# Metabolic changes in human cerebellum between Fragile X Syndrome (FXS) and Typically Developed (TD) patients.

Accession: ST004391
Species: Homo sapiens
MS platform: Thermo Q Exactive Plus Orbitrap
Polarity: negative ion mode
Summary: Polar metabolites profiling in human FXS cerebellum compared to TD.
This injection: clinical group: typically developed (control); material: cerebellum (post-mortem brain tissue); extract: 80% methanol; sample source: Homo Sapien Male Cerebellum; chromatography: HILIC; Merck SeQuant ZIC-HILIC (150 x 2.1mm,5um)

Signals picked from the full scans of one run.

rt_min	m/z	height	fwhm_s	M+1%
4.29	80.964	2.5e5	4	-
4.33	129.091	5.7e5	9	-
4.33	89.023	3.0e5	16	-
4.33	121.028	2.2e5	22	-
4.43	106.040	1.0e6	9	6
4.43	129.091	5.3e5	16	-
4.48	93.033	1.4e6	42	-
4.48	134.894	4.8e5	7	-
4.50	80.964	2.8e5	4	-
4.55	218.103	2.1e6	19	10
4.55	281.099	2.5e5	19	13
4.55	133.991	2.4e5	45	-
4.58	318.029	5.3e5	19	13
4.60	89.023	3.0e5	7	-
4.60	80.964	2.8e5	6	-
4.63	106.040	1.1e6	10	-
4.63	107.035	3.2e5	7	-
4.65	134.894	4.9e5	12	-
4.70	112.050	1.1e6	12	4
4.72	94.979	4.1e5	39	-
4.72	130.050	3.5e5	16	-
4.72	111.019	2.9e5	6	-
4.77	129.091	5.4e5	10	-
4.80	106.040	2.9e6	6	7
4.80	107.035	9.9e5	6	-
4.80	111.019	7.0e5	6	-
4.80	132.056	6.1e5	6	-
4.80	134.894	5.8e5	4	-
4.80	145.051	5.6e5	6	-
4.80	109.040	5.3e5	13	-
4.80	83.024	3.5e5	6	-
4.80	131.035	3.2e5	6	-
4.80	181.050	3.1e5	13	-
4.80	157.051	2.9e5	6	-
4.80	171.067	2.8e5	6	-
4.80	130.040	2.7e5	6	-
4.80	186.078	2.6e5	6	-
4.80	120.056	2.5e5	6	-
4.80	118.040	2.4e5	6	-
4.80	159.067	2.4e5	6	-
4.80	91.029	2.4e5	7	-
4.82	243.062	6.8e5	13	10
4.82	117.927	4.7e5	70	-
4.82	133.991	3.5e5	28	-
4.82	89.023	3.4e5	15	-
4.82	190.071	2.4e5	13	9
4.82	360.998	3.5e5	13	-
4.84	164.071	5.3e6	13	9
4.84	306.058	1.5e6	13	10
4.87	134.894	7.1e5	29	-
4.89	166.053	1.3e6	15	-
4.89	106.040	1.2e6	6	-
4.89	94.979	4.6e5	10	-
4.89	145.051	2.2e5	7	-
4.92	107.035	4.2e5	7	-
4.97	89.023	5.1e5	4	-
4.99	103.039	3.7e5	13	-
4.99	146.024	2.2e5	9	10
5.01	91.039	5.1e5	6	-
5.04	129.091	5.3e5	10	-
5.09	91.039	9.5e5	4	4
5.11	89.023	1.2e7	6	-
5.13	135.030	7.4e6	13	6
5.13	94.979	5.0e5	4	-
5.13	115.075	4.8e5	45	-
5.13	293.052	4.8e5	10	12
5.16	234.956	1.9e6	12	-
5.16	106.040	1.5e6	14	-
5.16	93.033	1.4e6	38	-
5.16	157.012	3.6e5	19	-
5.16	220.008	3.0e5	15	-
5.16	160.061	2.3e5	14	-
5.18	89.023	6.9e7	9	4
5.18	114.933	2.4e5	29	-
5.25	94.979	6.1e5	9	-
5.25	89.026	4.6e5	9	-
5.25	91.027	4.5e5	13	-
5.25	100.932	2.6e5	6	-
5.28	106.040	3.1e6	4	6
5.28	132.056	7.6e5	6	-
5.28	145.051	7.4e5	6	-
5.28	117.927	4.6e5	6	-
5.28	131.035	4.1e5	6	-
5.28	157.051	3.7e5	6	-
5.28	171.067	3.0e5	6	-
5.28	159.067	3.0e5	6	-
5.28	148.051	3.0e5	6	-
5.28	118.040	2.9e5	6	-
5.28	120.056	2.7e5	6	-
5.28	186.078	2.6e5	6	-
5.28	133.051	2.4e5	6	-
5.28	163.062	2.4e5	6	-
5.28	134.035	2.3e5	6	-
5.30	89.023	6.1e7	7	-
5.33	130.086	9.8e6	13	7
5.33	136.891	2.7e5	109	-
5.38	106.040	2.0e6	7	-
5.38	134.894	7.8e5	12	-
5.38	107.035	6.4e5	7	-
5.38	109.040	5.4e5	13	-
5.38	146.024	2.4e5	30	-
5.38	91.029	2.3e5	13	-
5.40	166.053	1.3e6	151	-
5.40	129.091	5.7e5	9	-
5.40	117.927	4.0e5	7	-
5.40	80.964	2.9e5	22	-
5.42	93.033	1.4e6	15	-
5.42	146.965	1.0e6	16	-
5.42	161.913	5.8e5	13	-
5.55	121.028	2.2e5	12	-
5.57	89.023	2.4e6	19	-
5.57	129.091	6.4e5	9	-
5.59	217.083	5.5e5	15	9
5.62	106.040	1.6e6	9	-
5.62	145.051	2.8e5	7	-
5.64	80.964	2.7e5	6	-
5.67	93.033	1.4e6	20	-
5.67	267.074	6.7e5	13	13
5.69	128.034	1.4e7	13	6
5.69	227.960	1.9e6	13	2
5.69	129.091	5.7e5	19	-
5.69	133.991	2.6e5	55	-
5.71	80.964	2.9e5	10	-
5.71	100.932	2.8e5	12	-
5.79	148.043	1.7e6	12	11
5.79	100.932	3.5e5	6	-
5.79	143.107	3.0e5	67	-
5.81	106.040	3.2e6	4	5
5.81	107.035	1.1e6	4	-
5.81	145.051	7.5e5	6	-
5.81	109.039	6.3e5	7	-
5.81	132.056	5.2e5	7	-
5.81	83.024	4.6e5	6	-
5.81	131.035	3.8e5	4	-
5.81	148.051	3.2e5	6	-
5.81	157.051	2.9e5	4	-
5.81	134.035	2.8e5	6	-
5.81	171.067	2.7e5	6	-
5.81	122.035	2.6e5	6	-
5.81	91.029	2.6e5	6	-
5.81	163.062	2.6e5	6	-
5.81	130.040	2.6e5	4	-
5.81	186.078	2.5e5	6	-
5.81	136.051	2.5e5	7	-
5.81	159.067	2.4e5	6	-
5.81	120.056	2.2e5	6	-
5.81	92.024	2.2e5	6	-
5.84	203.082	1.6e6	13	12
5.84	107.035	5.1e5	6	-
5.86	146.965	4.1e5	25	-
5.91	89.023	1.5e6	35	-
5.93	80.964	2.7e5	7	-
5.93	192.033	2.4e5	13	-
5.98	130.086	2.3e5	34	-
6.01	93.033	1.3e6	38	-
6.01	129.091	5.8e5	9	-
6.01	80.964	2.8e5	7	-
6.01	114.933	2.3e5	13	-
6.03	146.045	9.0e5	12	5
6.03	107.035	5.6e5	6	-
6.03	121.028	2.3e5	37	9
6.06	124.990	1.1e6	12	2
6.08	106.040	2.5e6	9	-
6.08	145.051	4.3e5	9	-
6.08	83.024	3.3e5	12	-
6.08	120.056	2.2e5	9	-
6.10	189.040	3.7e5	12	8
6.13	283.079	2.8e5	16	9
6.20	163.060	4.0e5	12	6
6.23	146.965	3.3e5	16	-
6.23	90.932	2.4e5	7	-
6.25	94.979	6.4e5	41	-
6.25	129.091	5.6e5	9	-
6.25	243.062	3.7e5	11	12
6.37	150.017	2.8e5	20	-
6.37	121.028	2.4e5	13	-
6.40	151.025	9.8e6	15	5
6.40	129.091	5.9e5	6	-
6.40	173.007	2.5e5	15	-
6.42	106.040	2.4e6	6	-
6.42	83.024	6.6e5	6	-
6.42	109.040	5.9e5	6	-
6.42	145.051	5.0e5	6	-
6.42	214.021	3.3e5	18	6
6.42	148.051	2.8e5	6	-
6.42	91.029	2.8e5	6	-
6.42	136.051	2.6e5	6	-
6.42	131.035	2.5e5	6	-
6.42	134.035	2.3e5	6	-
6.45	250.951	1.8e6	13	-
6.49	116.071	3.2e6	13	6
6.49	129.091	5.9e5	6	-
6.52	146.024	2.6e5	70	-
6.57	129.091	6.4e5	13	-
6.57	80.964	2.6e5	9	-
6.66	106.040	1.3e6	16	-
6.69	94.979	6.5e5	10	-
6.69	132.056	2.7e5	6	-
6.74	93.033	1.4e6	9	-
6.79	114.055	2.3e6	12	6
6.79	121.028	2.3e5	17	-
6.81	80.964	2.7e5	7	-
6.81	114.933	2.3e5	9	-
6.83	146.965	4.3e5	32	-
6.83	133.991	2.5e5	51	-
6.83	179.055	2.3e5	10	-
6.86	180.066	3.8e6	12	9
6.86	151.060	1.1e6	13	-
6.86	194.905	8.8e5	58	-
6.88	105.018	2.4e5	12	-
6.91	89.023	1.1e6	9	-
6.91	129.091	6.3e5	6	-
6.91	250.987	2.9e5	11	-
6.91	202.048	2.9e5	15	11
6.98	93.033	1.3e6	13	-
6.98	80.964	3.0e5	4	-
6.98	121.028	2.5e5	41	-
7.00	106.040	9.6e5	7	-
7.00	109.040	3.2e5	28	-
7.08	117.927	5.8e5	121	-
7.08	80.964	2.4e5	7	-
7.10	283.079	2.7e5	15	10
7.12	132.056	2.8e5	29	-
7.15	94.979	6.7e5	42	-
7.15	129.091	6.5e5	9	-
7.17	146.024	2.5e5	63	-
7.17	91.021	2.4e5	164	-
7.20	135.029	2.8e6	12	5
7.20	89.023	1.1e6	29	-
7.20	106.040	8.6e5	6	-
7.20	115.075	5.1e5	54	-
7.20	80.964	2.7e5	6	-
7.20	222.098	2.3e5	10	10
7.25	93.033	1.3e6	12	-
7.25	129.091	6.4e5	6	-
7.27	114.933	2.4e5	12	-
7.29	167.020	1.6e6	10	5
7.29	106.040	6.6e5	7	-
7.29	165.005	5.2e5	13	6
7.32	266.947	4.2e5	10	-
7.44	178.843	6.3e5	10	-
7.44	180.841	5.9e5	10	-
7.46	80.915	5.7e5	9	-
7.46	78.918	5.1e5	10	-
7.46	245.043	4.7e5	19	-
7.46	142.916	2.2e5	10	-
7.49	106.040	1.0e6	18	-
7.49	145.051	2.5e5	12	-
7.51	94.979	5.8e5	6	-
7.54	137.891	6.7e5	7	6
7.56	134.894	1.8e7	13	-
7.56	136.891	6.4e6	13	-
7.56	135.894	1.9e6	13	-
7.56	89.023	1.0e6	10	-
7.56	153.868	9.6e5	10	-
7.56	132.899	8.5e5	12	-
7.56	155.865	7.0e5	10	-
7.56	172.842	2.6e5	10	-
7.56	164.839	2.4e5	7	-
7.56	174.839	2.4e5	10	-
7.59	181.071	1.7e6	15	7
7.59	217.048	1.3e6	12	7
7.59	96.969	1.2e6	10	1
7.59	165.836	3.2e5	9	-
7.59	163.839	3.0e5	9	-
7.61	121.028	2.5e5	16	-
7.64	90.932	2.5e5	7	-
7.71	93.033	1.2e6	13	-
7.71	166.053	8.8e5	23	-
7.71	129.091	6.4e5	34	-
7.76	90.932	2.9e5	33	-
7.76	118.050	2.6e5	4	-
7.78	89.023	9.4e5	6	-
7.78	114.933	2.5e5	4	-
7.81	93.033	1.3e6	6	-
7.81	194.905	7.4e5	17	-
7.83	117.928	5.1e5	20	9
7.83	302.073	2.2e5	12	11
7.83	308.099	6.7e5	12	11
7.85	203.028	2.5e5	10	-
7.85	259.091	2.5e5	7	9
7.85	114.933	2.4e5	29	-
7.88	118.050	2.3e6	12	5
7.88	89.023	9.2e5	4	-
7.88	298.115	3.3e5	10	13
7.90	88.039	1.0e6	4	-
7.90	115.075	5.4e5	42	-
7.93	227.992	3.5e5	20	-
7.95	94.979	6.8e5	33	-
7.95	154.061	6.2e5	19	7
7.97	195.050	1.6e6	30	7
7.97	89.023	9.6e5	7	-
8.00	143.107	3.4e5	119	-
8.00	89.042	3.3e5	13	-
8.00	215.039	2.4e5	14	-
8.02	165.040	4.7e6	11	5
8.02	121.028	3.2e5	6	-
8.02	261.132	2.6e5	10	7
8.02	146.024	2.3e5	17	-
8.02	152.043	2.2e5	19	-
8.05	88.039	9.5e6	9	-
8.05	130.061	6.4e6	10	5
8.05	283.114	1.1e6	13	9
8.05	171.006	5.1e5	13	-
8.05	112.050	4.6e5	13	-
8.05	387.166	3.5e5	9	16
8.07	229.987	7.4e5	13	-
8.07	318.096	6.0e5	10	8
8.09	89.023	9.3e5	6	-
8.09	211.082	4.3e5	10	8
8.12	106.040	6.7e5	6	-
8.12	117.928	4.3e5	6	-
8.15	298.114	2.3e5	6	10
8.17	294.029	3.2e5	12	9
8.19	166.054	5.5e5	9	-
8.21	127.050	4.1e5	17	7
8.21	200.997	3.4e5	10	-
8.21	165.019	2.9e5	72	-
8.21	167.043	2.6e5	17	6
8.21	244.987	2.5e5	7	-
8.22	292.059	2.9e5	13	-
8.24	145.061	8.1e6	14	6
8.24	182.986	3.7e5	9	-
8.24	100.932	3.7e5	13	-
8.26	129.091	7.4e5	27	-
8.26	121.028	3.1e5	26	10
8.29	146.024	2.4e5	23	-
8.31	124.006	1.2e7	13	2
8.31	175.024	1.1e7	10	7
8.31	115.075	5.7e5	23	-
8.31	218.067	5.5e5	13	11
8.31	249.022	5.1e5	9	4
8.31	174.016	2.4e5	10	-
8.32	274.950	1.7e6	10	-
8.32	300.040	6.8e5	8	9
8.33	271.004	6.4e5	12	4
8.33	223.932	3.5e5	13	-
8.33	290.945	2.6e5	13	8
8.36	254.016	5.3e5	17	8
8.41	131.045	8.6e5	17	5
8.46	94.979	8.8e5	28	-
8.46	106.040	7.0e5	10	-
8.46	107.035	2.4e5	7	-
8.48	93.033	1.4e6	23	-
8.48	129.091	7.1e5	10	-
8.48	115.075	5.5e5	22	-
8.50	117.928	5.0e5	15	-
8.50	90.932	2.9e5	35	-
8.53	161.045	7.0e5	15	8
8.55	188.056	4.3e6	15	8
8.55	166.054	6.3e5	32	-
8.55	143.107	3.4e5	20	-
8.63	93.033	1.3e6	12	-
8.63	287.982	4.6e5	13	12
8.65	104.034	1.3e6	9	4
8.65	194.905	1.3e6	20	-
8.65	89.023	9.9e5	32	-
8.65	200.056	3.8e5	9	-
8.67	106.040	6.5e5	6	-
8.67	100.932	5.3e5	7	-
8.68	306.077	4.4e5	10	-
8.70	168.027	4.1e5	17	6
8.70	133.991	2.4e5	29	-
8.70	245.971	4.6e6	9	-
8.70	246.971	4.1e5	8	21
8.70	227.960	3.6e5	9	-
8.70	243.977	2.4e5	9	-
8.72	183.970	3.4e6	10	4
8.72	201.981	1.3e6	12	-
8.72	74.023	4.4e5	13	-
8.72	184.970	3.7e5	10	9
8.73	349.019	5.0e5	11	-
8.75	146.045	3.8e7	13	0
8.75	214.048	3.5e6	12	4
8.75	128.034	2.7e6	14	-
8.75	102.055	2.4e6	13	5
8.75	147.048	2.1e6	13	2
8.75	315.081	8.3e5	10	10
8.75	313.974	6.7e5	10	10
8.75	143.107	3.2e5	10	15
8.77	115.075	5.7e5	4	-
8.79	80.964	2.9e5	150	-
8.79	219.976	2.4e5	13	-
8.79	271.972	2.3e5	16	-
8.82	174.040	7.9e7	13	7
8.82	130.050	2.8e6	13	5
8.82	175.037	3.1e5	13	-
8.82	343.076	2.7e5	10	13
8.82	115.002	2.7e5	9	-
8.82	112.039	2.6e5	16	-
8.84	132.029	4.3e6	6	-
8.84	156.029	3.7e5	13	-
8.84	96.968	3.2e5	13	-
8.84	106.040	2.9e5	6	-
8.84	91.021	2.4e5	163	-
8.87	273.966	4.4e6	16	10
8.87	114.019	5.9e5	14	8
8.87	131.082	5.7e5	10	5
8.87	174.048	4.9e5	12	-
8.87	143.107	3.4e5	6	-
